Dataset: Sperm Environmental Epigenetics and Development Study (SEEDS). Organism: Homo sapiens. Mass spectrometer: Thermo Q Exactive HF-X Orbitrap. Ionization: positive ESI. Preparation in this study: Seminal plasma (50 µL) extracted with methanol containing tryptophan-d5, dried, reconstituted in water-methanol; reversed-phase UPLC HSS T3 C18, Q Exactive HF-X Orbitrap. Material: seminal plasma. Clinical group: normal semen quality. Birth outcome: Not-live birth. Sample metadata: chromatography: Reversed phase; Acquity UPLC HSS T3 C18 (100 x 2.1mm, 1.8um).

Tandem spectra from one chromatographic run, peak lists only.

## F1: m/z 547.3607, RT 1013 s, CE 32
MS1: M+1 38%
547.367 (100), 444.294 (5), 312.796 (5), 307.087 (5), 157.085 (21), 95.085 (6), 89.060 (5), 82.945 (6), 80.948 (14)

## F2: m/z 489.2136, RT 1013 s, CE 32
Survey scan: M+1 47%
457.331 (100), 264.962 (65), 128.946 (39), 113.949 (50), 105.035 (37), 82.945 (43), 80.948 (61), 72.084 (31), 66.009 (31)

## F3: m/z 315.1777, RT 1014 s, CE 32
301.060 (56), 297.175 (34), 272.948 (35), 260.889 (42), 250.999 (33), 214.906 (50), 202.996 (30), 201.895 (46), 200.889 (52), 178.902 (42), 176.985 (31), 82.945 (47), 80.948 (100)

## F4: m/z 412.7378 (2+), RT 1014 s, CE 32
301.142 (100), 189.015 (37), 171.007 (30), 140.145 (22)

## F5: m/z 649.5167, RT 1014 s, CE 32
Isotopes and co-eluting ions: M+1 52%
649.519 (100), 264.272 (3), 80.948 (3), 59.050 (1)

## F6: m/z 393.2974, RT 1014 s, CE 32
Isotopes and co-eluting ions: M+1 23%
393.298 (100), 281.172 (3)

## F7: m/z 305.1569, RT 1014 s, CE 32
305.158 (100), 290.963 (9), 277.850 (3), 276.853 (2), 272.951 (2), 242.904 (4), 236.878 (2), 234.900 (5), 232.883 (2), 230.867 (2), 221.885 (3), 220.884 (32), 219.876 (8), 218.868 (25), 217.861 (2), 216.889 (4), 203.880 (7), 202.873 (22), 201.865 (9), 84.937 (2), 67.935 (7), 51.940 (4)

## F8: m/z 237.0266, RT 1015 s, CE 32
225.082 (5), 223.064 (100), 222.950 (8), 209.030 (9), 207.067 (21), 207.030 (6), 205.084 (5), 191.020 (9), 189.007 (6), 161.010 (5), 150.989 (6), 148.973 (6), 126.969 (5), 108.959 (39), 107.052 (10), 106.944 (19), 94.943 (5), 93.935 (5), 91.057 (7), 82.944 (11), 73.047 (19), 71.049 (12)

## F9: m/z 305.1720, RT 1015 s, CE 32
290.963 (22), 277.852 (7), 276.851 (5), 242.905 (12), 234.898 (16), 232.883 (5), 230.868 (7), 221.883 (9), 220.934 (4), 220.884 (100), 219.875 (27), 218.868 (71), 217.859 (6), 216.890 (9), 203.880 (19), 202.873 (60), 201.866 (25), 200.857 (5), 184.862 (5), 102.948 (5), 67.935 (21), 51.940 (10)

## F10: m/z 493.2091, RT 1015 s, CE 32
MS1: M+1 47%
309.159 (41), 286.975 (36), 268.961 (100), 166.939 (37), 105.034 (37), 85.033 (37), 82.945 (46), 80.948 (98)

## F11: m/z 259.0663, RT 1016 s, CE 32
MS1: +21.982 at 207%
245.050 (99), 231.037 (6), 227.049 (11), 220.884 (3), 219.876 (15), 218.869 (13), 215.040 (100), 213.025 (5), 203.881 (4), 201.865 (7), 201.025 (8), 197.029 (11), 185.030 (33), 183.016 (6), 170.119 (4), 167.019 (9), 140.904 (2), 129.055 (4), 82.945 (5), 80.948 (5), 67.935 (3), 61.086 (2)

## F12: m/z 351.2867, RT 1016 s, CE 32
340.962 (11), 336.962 (10), 323.950 (18), 322.955 (100), 305.947 (12), 304.942 (75), 286.932 (10), 274.979 (17), 272.980 (7), 258.864 (11), 234.899 (10), 230.869 (11), 221.883 (9), 220.884 (73), 219.871 (15), 218.868 (78), 216.892 (12), 203.877 (13), 202.873 (77), 201.863 (15), 84.938 (11), 80.948 (17)

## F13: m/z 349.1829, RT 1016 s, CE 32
349.183 (100), 320.953 (4), 302.945 (2), 272.981 (7), 248.989 (1), 218.889 (3), 216.873 (2), 200.879 (2), 139.015 (2), 82.945 (1), 80.947 (2), 50.986 (1)

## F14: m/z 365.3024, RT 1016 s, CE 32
365.303 (100), 350.940 (4), 337.926 (11), 336.931 (76), 319.922 (3), 318.920 (15), 232.882 (4), 230.870 (4), 220.884 (17), 219.872 (6), 218.868 (41), 203.881 (4), 203.049 (3), 202.872 (21), 200.859 (5), 178.901 (2), 158.963 (3), 90.977 (3), 84.938 (3), 80.948 (10), 77.940 (2), 50.941 (2)

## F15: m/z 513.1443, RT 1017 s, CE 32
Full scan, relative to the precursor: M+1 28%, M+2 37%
513.143 (100), 395.853 (2), 381.694 (2), 191.065 (2), 101.104 (2), 80.948 (3), 57.018 (3), 57.012 (4)

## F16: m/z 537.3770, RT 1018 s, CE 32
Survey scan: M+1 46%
537.377 (100), 225.110 (4), 118.841 (2), 80.948 (4)

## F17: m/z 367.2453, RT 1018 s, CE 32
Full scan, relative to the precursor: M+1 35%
367.248 (100), 338.931 (13), 220.870 (6), 145.103 (5), 95.085 (6), 81.070 (5), 80.948 (17), 71.988 (4), 57.070 (5)

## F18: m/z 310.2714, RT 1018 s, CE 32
310.272 (100), 295.956 (8), 281.988 (5), 281.846 (9), 263.979 (9), 253.869 (6), 225.042 (12), 209.884 (12), 208.884 (12), 207.870 (7), 191.874 (7), 190.871 (6), 176.980 (6), 149.986 (22), 80.948 (10), 73.046 (7), 72.937 (6)

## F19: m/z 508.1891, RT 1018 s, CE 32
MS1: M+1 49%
302.789 (19), 237.079 (100), 150.988 (13), 80.949 (29)

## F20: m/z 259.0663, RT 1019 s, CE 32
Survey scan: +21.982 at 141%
245.051 (100), 231.036 (4), 227.051 (10), 220.882 (2), 219.877 (13), 218.869 (13), 215.040 (95), 213.025 (4), 203.883 (3), 201.866 (7), 201.025 (8), 197.031 (15), 185.030 (31), 183.014 (6), 170.117 (3), 167.018 (9), 164.002 (2), 82.945 (4), 80.948 (5), 67.935 (5)

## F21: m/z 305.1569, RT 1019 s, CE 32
305.158 (100), 290.962 (9), 277.851 (4), 242.905 (5), 236.878 (2), 234.899 (6), 232.882 (2), 230.867 (2), 221.887 (3), 220.884 (34), 219.875 (9), 218.868 (27), 217.860 (2), 216.889 (3), 203.880 (8), 202.874 (21), 201.866 (9), 200.858 (2), 102.948 (2), 84.937 (2), 67.935 (8), 51.940 (5)

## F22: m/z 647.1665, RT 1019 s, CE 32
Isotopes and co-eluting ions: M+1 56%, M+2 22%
647.166 (100), 515.204 (1), 282.279 (7), 265.273 (7), 264.268 (56), 252.270 (5), 239.083 (1), 185.950 (1), 102.006 (1), 83.085 (1), 82.944 (1), 82.065 (3), 80.948 (2), 71.903 (3)

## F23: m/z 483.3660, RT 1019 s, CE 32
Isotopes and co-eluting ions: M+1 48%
483.369 (100), 100.931 (2), 91.054 (1), 82.945 (2), 80.948 (6)

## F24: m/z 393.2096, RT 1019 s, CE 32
393.206 (100), 353.183 (2), 330.921 (2), 302.812 (2), 281.172 (6), 149.060 (2), 149.023 (2), 80.948 (4), 67.968 (1)

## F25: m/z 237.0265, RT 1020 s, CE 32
223.063 (100), 222.950 (8), 209.029 (9), 207.069 (19), 207.031 (6), 205.002 (7), 191.023 (12), 189.005 (5), 161.009 (6), 150.990 (8), 148.973 (8), 132.979 (5), 122.974 (5), 108.959 (51), 107.052 (12), 106.944 (26), 91.057 (8), 89.041 (5), 82.945 (15), 76.932 (7), 73.046 (16), 71.049 (12)

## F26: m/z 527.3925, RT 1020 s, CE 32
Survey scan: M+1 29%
519.482 (40), 331.338 (38), 190.165 (36), 80.948 (100)

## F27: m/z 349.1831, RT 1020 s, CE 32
349.183 (100), 320.954 (3), 303.148 (1), 302.945 (3), 302.806 (1), 278.176 (1), 272.982 (10), 253.259 (1), 218.889 (3), 216.875 (3), 200.879 (2), 139.016 (3), 90.043 (1), 61.028 (1)

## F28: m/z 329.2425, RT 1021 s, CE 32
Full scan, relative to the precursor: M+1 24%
329.243 (100), 300.945 (1), 294.957 (1), 282.937 (1), 267.974 (1), 208.882 (1), 206.871 (1), 176.990 (1), 174.992 (2), 144.995 (1), 98.984 (13), 84.938 (1), 80.948 (1)

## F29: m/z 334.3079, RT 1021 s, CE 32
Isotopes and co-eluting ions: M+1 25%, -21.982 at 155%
334.310 (100), 320.943 (5), 303.144 (6), 302.821 (3), 271.965 (7), 219.870 (9), 218.889 (4), 215.902 (6), 215.130 (3), 203.873 (3), 202.893 (4), 201.890 (4), 200.880 (9), 169.974 (3), 80.948 (5)

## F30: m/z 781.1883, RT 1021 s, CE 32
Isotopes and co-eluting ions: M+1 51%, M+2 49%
781.190 (100), 343.013 (11), 261.177 (12), 184.074 (19), 118.122 (30)
